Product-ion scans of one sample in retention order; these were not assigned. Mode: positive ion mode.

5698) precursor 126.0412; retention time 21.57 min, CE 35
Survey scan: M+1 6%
strong [> 20 %]: 85.0515,101.0254,102.0223,103.0257,119.0357,120.0328,121.0151,121.0361
medium [5–20 %]: 73.0677,73.0848,84.9276,84.9602,100.0249,103.0050,103.0194,118.0354,120.0145,121.0309

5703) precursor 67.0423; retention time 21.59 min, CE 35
strong [> 20 %]: 56.1405,58.4023,58.4345,59.8866,59.9231,62.5476,67.0422

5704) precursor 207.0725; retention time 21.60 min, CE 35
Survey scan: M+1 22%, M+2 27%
strong [> 20 %]: 100.0250,118.0354,143.0302,161.0412
medium [5–20 %]: 79.8769,163.0630,179.0062,198.9715

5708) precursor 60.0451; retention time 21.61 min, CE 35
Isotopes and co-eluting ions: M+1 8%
strong [> 20 %]: 60.0452,60.0645

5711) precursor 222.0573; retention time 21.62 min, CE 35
strong [> 20 %]: 176.0255,199.0415
medium [5–20 %]: 158.0151,194.0359
weak [≤ 5 %]: 107.0497,134.9991,163.0393,175.9921,178.0142,198.9710

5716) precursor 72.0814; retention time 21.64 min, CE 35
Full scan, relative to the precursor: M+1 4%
strong [> 20 %]: 72.0814
medium [5–20 %]: 55.0550
weak [≤ 5 %]: 56.0503,57.0581

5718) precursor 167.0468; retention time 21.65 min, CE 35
strong [> 20 %]: 102.0223,120.0326,122.0119,145.0277,163.0382
medium [5–20 %]: 84.0119,140.0222
weak [≤ 5 %]: 78.0225,100.0248,101.0253,104.0016,119.0361,125.0382,127.0174,143.0488,144.0309

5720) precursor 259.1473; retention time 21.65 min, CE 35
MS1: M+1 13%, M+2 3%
strong [> 20 %]: 209.9678,212.9611,212.9763,212.9888,217.1591,235.9922,236.0047,253.9786
medium [5–20 %]: 55.9242,87.0616,111.1471,173.9922,175.1128,191.9574,226.9321,230.9994,235.9577,252.9815

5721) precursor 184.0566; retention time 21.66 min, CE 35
strong [> 20 %]: 117.0511,118.0351,135.0615,136.0455,136.9963,137.9973,143.0301,155.0068,156.0077,161.0133,161.0406,161.0589,179.0238,179.0511
medium [5–20 %]: 100.0247,143.0485,178.0227,184.0566

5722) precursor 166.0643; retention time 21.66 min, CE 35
strong [> 20 %]: 82.0144,100.0247,102.0223,118.0351,120.0144,120.0326,143.0301,161.0407
medium [5–20 %]: 84.0119,102.0040,125.0197,138.0247,138.0430,143.0482,161.0588
weak [≤ 5 %]: 58.0146,101.0254,125.0379

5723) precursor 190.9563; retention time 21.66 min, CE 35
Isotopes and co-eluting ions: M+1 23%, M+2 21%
strong [> 20 %]: 190.9563
weak [≤ 5 %]: 77.9340,117.0741

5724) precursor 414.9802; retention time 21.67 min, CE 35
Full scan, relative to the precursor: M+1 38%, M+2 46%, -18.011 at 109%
strong [> 20 %]: 61.9816,62.0825,104.9756,119.0856,192.9897,216.0052,226.9995,251.9806,254.9756,261.0526,274.9971,291.7547,344.8847,406.3350

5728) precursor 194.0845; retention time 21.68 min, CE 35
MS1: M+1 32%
strong [> 20 %]: 72.0815,135.0440,194.0845
medium [5–20 %]: 58.0659,71.0736,123.0111,171.0612,189.0719
weak [≤ 5 %]: 54.8976,73.8843,93.1050,102.0402,141.0213,147.0803,148.0451,149.0596,165.0687,166.0558

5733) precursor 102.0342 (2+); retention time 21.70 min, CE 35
strong [> 20 %]: 56.9655,60.9584,79.0184,88.0236,97.0080
medium [5–20 %]: 58.0659,67.5106,70.0132,74.0607,74.0970,76.5157,78.9688,90.5263,99.5316,120.0238,120.0326
weak [≤ 5 %]: 56.0502,78.9974

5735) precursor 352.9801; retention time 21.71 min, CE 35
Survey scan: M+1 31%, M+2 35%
strong [> 20 %]: 192.9894,210.9999,214.0093,214.0225,216.0053,234.0156,239.0209
medium [5–20 %]: 58.9859,163.1756,183.0665,215.9719

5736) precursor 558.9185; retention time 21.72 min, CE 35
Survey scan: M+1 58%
strong [> 20 %]: 64.9900,84.0436,99.0485,141.9808,195.1348,227.0228,272.2238,289.9272,307.9374,416.1546,462.8647,490.1134,545.7556

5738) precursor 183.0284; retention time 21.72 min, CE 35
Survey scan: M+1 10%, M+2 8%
strong [> 20 %]: 136.9963,155.0068,160.0123,178.0228
weak [≤ 5 %]: 118.9860,134.9988,135.9998,153.0095,154.0102,160.0621,183.0282

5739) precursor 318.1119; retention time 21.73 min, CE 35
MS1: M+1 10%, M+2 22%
strong [> 20 %]: 248.0437,254.0330,270.0643,290.0904,295.0959,313.1064
medium [5–20 %]: 218.7777,219.0168,230.0332,268.0490,272.0440,272.0798,286.0596,288.0750,318.1119
weak [≤ 5 %]: 128.0558,201.0066,218.7643

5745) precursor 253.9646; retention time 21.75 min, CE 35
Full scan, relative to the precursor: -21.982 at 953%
strong [> 20 %]: 212.9383,230.9485,248.9468
medium [5–20 %]: 253.9648
weak [≤ 5 %]: 60.0862,143.0753,151.8402,163.8174,175.9587,204.2278

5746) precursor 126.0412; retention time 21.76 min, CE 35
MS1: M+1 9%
strong [> 20 %]: 101.0253,102.0223,103.0256,119.0358,120.0144,120.0327,121.0150,121.0359
medium [5–20 %]: 50.9468,73.0930,83.0152,84.9602,85.0514,100.0247,103.0049,103.0196,108.9528,118.0351

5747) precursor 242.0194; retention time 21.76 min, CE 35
strong [> 20 %]: 194.9867,195.9877,213.9983,218.9661,219.0037,237.0144
medium [5–20 %]: 151.9774,174.9561,212.9980,218.8112,218.8238,229.2570,236.9682,242.0197
weak [≤ 5 %]: 177.9693,210.9646,218.0027,236.0136

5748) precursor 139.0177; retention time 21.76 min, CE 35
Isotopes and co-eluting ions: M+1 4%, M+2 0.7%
strong [> 20 %]: 56.9655,97.9918,116.0022
medium [5–20 %]: 74.0454,76.9837,134.0125,135.0469

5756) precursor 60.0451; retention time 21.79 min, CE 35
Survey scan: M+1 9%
strong [> 20 %]: 60.0451,60.0645

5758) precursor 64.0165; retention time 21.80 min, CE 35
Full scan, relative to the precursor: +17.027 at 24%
strong [> 20 %]: 51.1204,53.1239,59.6732,61.6476

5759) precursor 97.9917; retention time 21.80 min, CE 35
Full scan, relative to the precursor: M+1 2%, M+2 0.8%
strong [> 20 %]: 56.9655

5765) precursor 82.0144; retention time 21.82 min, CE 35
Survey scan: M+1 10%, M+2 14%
strong [> 20 %]: 71.0298,80.0350
medium [5–20 %]: 62.0245,82.0144
weak [≤ 5 %]: 56.9656,58.9986,77.0090

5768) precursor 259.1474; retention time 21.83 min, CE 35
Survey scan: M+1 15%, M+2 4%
strong [> 20 %]: 209.9678,212.9762,212.9887,224.8125,235.9920,236.0046
medium [5–20 %]: 96.9643,99.0741,100.9356,120.1229,120.8377,159.1797,194.9782,211.9484,212.9620,253.9799

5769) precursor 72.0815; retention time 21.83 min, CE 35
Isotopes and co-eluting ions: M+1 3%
strong [> 20 %]: 72.0815
medium [5–20 %]: 55.0550
weak [≤ 5 %]: 57.0581

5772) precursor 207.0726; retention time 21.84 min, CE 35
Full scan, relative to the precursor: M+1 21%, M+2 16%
strong [> 20 %]: 100.0246,143.0302,161.0407
medium [5–20 %]: 54.9218,118.0351,166.0460,184.0566,198.9711

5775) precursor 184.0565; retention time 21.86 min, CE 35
strong [> 20 %]: 117.0511,118.0352,135.0616,136.0455,136.9964,137.9974,143.0302,155.0070,156.0078,161.0134,161.0408,179.0238,179.0513
medium [5–20 %]: 100.0249,119.9875,143.0484,161.0588,178.0230

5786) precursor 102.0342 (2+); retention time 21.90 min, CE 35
strong [> 20 %]: 56.9655,60.9585,67.5106,79.0185,88.0237,97.0081
medium [5–20 %]: 58.0659,70.0133,74.0608,74.0971,76.5158,84.0449,90.5264,120.0239
weak [≤ 5 %]: 58.5053,73.5630,78.9978,123.6328

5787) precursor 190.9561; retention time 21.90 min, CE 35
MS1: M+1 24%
strong [> 20 %]: 190.9563
weak [≤ 5 %]: 52.4828,61.9510,71.4323,73.1148,76.2071,123.8565,148.2843,159.5520

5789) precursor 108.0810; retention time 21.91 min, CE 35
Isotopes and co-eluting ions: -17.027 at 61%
strong [> 20 %]: 81.0454,108.0812
weak [≤ 5 %]: 64.7714,67.3640,70.1517,73.1656,73.2184,73.3318,87.2453,99.3774

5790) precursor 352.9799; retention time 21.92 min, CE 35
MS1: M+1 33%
strong [> 20 %]: 192.9894,211.0000,216.0053,234.0157,239.0216
medium [5–20 %]: 55.9643,94.1169,201.9207,209.9923,226.9896

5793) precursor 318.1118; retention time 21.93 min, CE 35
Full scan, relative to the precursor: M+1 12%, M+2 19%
strong [> 20 %]: 248.0437,254.0332,290.0905,295.0959,313.1064
medium [5–20 %]: 201.0069,218.7673,219.0171,230.0334,268.0487,270.0644,272.0437,272.0800,286.0595,288.0748,318.1117
weak [≤ 5 %]: 128.0556,293.0801

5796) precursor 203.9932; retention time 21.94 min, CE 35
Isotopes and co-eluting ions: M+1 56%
strong [> 20 %]: 154.9981,173.0087,178.0141
medium [5–20 %]: 136.9878,180.9088,198.9192
weak [≤ 5 %]: 71.0880,136.9966,154.0015,170.7979

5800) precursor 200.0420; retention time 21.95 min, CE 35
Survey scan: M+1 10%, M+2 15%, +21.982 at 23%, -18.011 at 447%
strong [> 20 %]: 135.9997,150.9765,154.0102,159.0157,177.0264,194.9866
medium [5–20 %]: 74.0970,132.9659,134.0124,134.9988,135.9917,152.9739,153.0093,158.0145,168.9869,176.0254,182.0312,200.0421

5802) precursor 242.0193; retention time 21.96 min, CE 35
strong [> 20 %]: 195.9877,213.9985,218.9661,219.0038,237.0148
medium [5–20 %]: 151.9772,174.9932,194.9870,212.9977,218.0035,236.9669,242.0207
weak [≤ 5 %]: 97.8825,100.9697,133.9667,150.9761,193.9903,208.7660

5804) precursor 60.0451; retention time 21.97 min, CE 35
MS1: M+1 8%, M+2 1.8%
strong [> 20 %]: 60.0451,60.0645

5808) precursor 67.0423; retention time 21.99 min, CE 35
strong [> 20 %]: 57.0865,57.8580,62.5525,67.0423

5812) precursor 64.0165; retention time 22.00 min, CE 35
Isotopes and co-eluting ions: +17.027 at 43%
strong [> 20 %]: 53.2825,58.5635,60.8653

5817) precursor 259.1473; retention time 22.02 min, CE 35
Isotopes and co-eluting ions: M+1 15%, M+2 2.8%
strong [> 20 %]: 209.9679,212.9619,212.9761,212.9885,230.9991,235.9924,236.0038,253.9798
medium [5–20 %]: 62.9449,75.0016,154.1999,173.9922,205.0573,205.0786,217.1592,230.9332,242.0827,254.0160

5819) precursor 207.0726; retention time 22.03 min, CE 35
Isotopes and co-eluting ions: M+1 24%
strong [> 20 %]: 100.0247,118.0350,143.0301,161.0406
medium [5–20 %]: 79.9861,120.0143,161.0297,172.0364,184.0564,192.1955,198.9711,199.9557

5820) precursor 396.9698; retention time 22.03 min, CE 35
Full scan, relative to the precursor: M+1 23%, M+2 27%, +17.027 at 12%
strong [> 20 %]: 192.9897,210.9998,216.0054,227.0062,234.0159,239.0220,370.8979
medium [5–20 %]: 59.0206,66.0598,83.9775,129.9931,150.1213,151.9982,168.0228,170.8705,223.0802,225.0206,304.9048

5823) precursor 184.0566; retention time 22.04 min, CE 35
strong [> 20 %]: 117.0511,118.0351,135.0614,136.0453,136.9964,137.9973,143.0303,155.0067,156.0077,161.0133,161.0406,179.0237,179.0511
medium [5–20 %]: 119.9874,143.0483,161.0588,178.0227,184.0566

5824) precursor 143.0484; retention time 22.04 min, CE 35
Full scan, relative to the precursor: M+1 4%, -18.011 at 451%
strong [> 20 %]: 97.0081,102.0223,117.0511,118.0353,120.0237,120.0327,136.0454,137.9978,138.0341
medium [5–20 %]: 76.0449,107.9838,120.0278,124.0157,138.9940

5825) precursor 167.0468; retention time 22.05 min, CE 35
strong [> 20 %]: 102.0223,120.0327,122.0119,145.0277,163.0381
medium [5–20 %]: 84.0119,125.0379,140.0222
weak [≤ 5 %]: 78.0225,101.0255,104.0016,118.0351,127.0173,143.0484

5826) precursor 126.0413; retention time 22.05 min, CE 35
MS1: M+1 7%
strong [> 20 %]: 101.0254,102.0223,103.0256,119.0357,120.0327,121.0150,121.0360
medium [5–20 %]: 72.9939,84.9602,85.0514,100.0248,100.0349,120.0145,121.0307

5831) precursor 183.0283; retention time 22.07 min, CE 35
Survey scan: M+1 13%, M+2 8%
strong [> 20 %]: 136.9963,155.0068,160.0123,178.0227
medium [5–20 %]: 154.0101
weak [≤ 5 %]: 110.0714,118.9860,134.9989,135.9998,153.0094,160.0622,183.0286

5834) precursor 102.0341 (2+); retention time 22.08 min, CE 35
strong [> 20 %]: 56.9656,60.9585,79.0185,88.0238,97.0081
medium [5–20 %]: 58.0659,67.5106,70.0134,74.0608,74.0971,76.5158,90.5264,120.0239,120.0328
weak [≤ 5 %]: 58.5053,59.0612,84.0449,99.5316

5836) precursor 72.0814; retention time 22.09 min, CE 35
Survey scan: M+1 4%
strong [> 20 %]: 72.0815
medium [5–20 %]: 55.0550
weak [≤ 5 %]: 53.0393,56.0503,57.0581

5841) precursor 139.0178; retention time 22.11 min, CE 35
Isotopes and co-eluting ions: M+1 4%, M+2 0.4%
strong [> 20 %]: 56.9656,97.9919,116.0021,134.0126
medium [5–20 %]: 63.9155,65.0097,83.9577

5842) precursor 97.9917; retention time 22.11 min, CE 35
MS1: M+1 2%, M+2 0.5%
strong [> 20 %]: 56.9656

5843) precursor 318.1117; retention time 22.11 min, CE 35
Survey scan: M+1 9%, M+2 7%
strong [> 20 %]: 214.0818,248.0436,254.0332,270.0644,290.0904,295.0959,313.1065
medium [5–20 %]: 201.0067,219.0171,230.0332,268.0491,272.0439,272.0800,286.0598,288.0749,318.1125
weak [≤ 5 %]: 77.0091,301.9753

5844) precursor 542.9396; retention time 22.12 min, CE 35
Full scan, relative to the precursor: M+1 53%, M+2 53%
strong [> 20 %]: 64.9560,68.0954,96.0997,112.0090,194.0838,227.0217,250.9797,273.9963,291.9603,292.9225,296.0124,379.4036,446.8851,464.8973,527.7636

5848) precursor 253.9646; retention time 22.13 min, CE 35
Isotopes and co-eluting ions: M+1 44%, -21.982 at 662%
strong [> 20 %]: 212.9383,214.0148,214.0283,230.9486,248.9467
medium [5–20 %]: 253.9650
weak [≤ 5 %]: 159.9913

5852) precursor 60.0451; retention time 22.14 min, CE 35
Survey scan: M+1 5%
strong [> 20 %]: 60.0451
medium [5–20 %]: 60.0645

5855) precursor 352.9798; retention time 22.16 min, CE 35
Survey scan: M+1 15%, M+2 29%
strong [> 20 %]: 192.9893,211.0001,216.0054,234.0163,239.0217,301.9743,326.8848
medium [5–20 %]: 87.0125,126.0970,205.1987,239.0081,252.8457,323.9174

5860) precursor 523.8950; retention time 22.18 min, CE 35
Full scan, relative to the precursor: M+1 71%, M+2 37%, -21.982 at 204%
strong [> 20 %]: 73.0774,73.0952,76.0484,272.9616,386.8982,498.9850
medium [5–20 %]: 62.0576,70.0643,74.9970,75.8779

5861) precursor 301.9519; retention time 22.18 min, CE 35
strong [> 20 %]: 190.9561,208.9666,270.9527
medium [5–20 %]: 62.0006,63.0866,69.9908,70.0156,72.9493,72.9954,73.0186,231.9832,268.1173

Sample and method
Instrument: Q Exactive
Study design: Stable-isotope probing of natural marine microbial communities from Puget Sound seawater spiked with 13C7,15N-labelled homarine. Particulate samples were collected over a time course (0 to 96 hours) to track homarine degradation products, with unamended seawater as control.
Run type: standard
Material: standard mix of compounds in water
Method: HILIC positive mode DDA
Sample: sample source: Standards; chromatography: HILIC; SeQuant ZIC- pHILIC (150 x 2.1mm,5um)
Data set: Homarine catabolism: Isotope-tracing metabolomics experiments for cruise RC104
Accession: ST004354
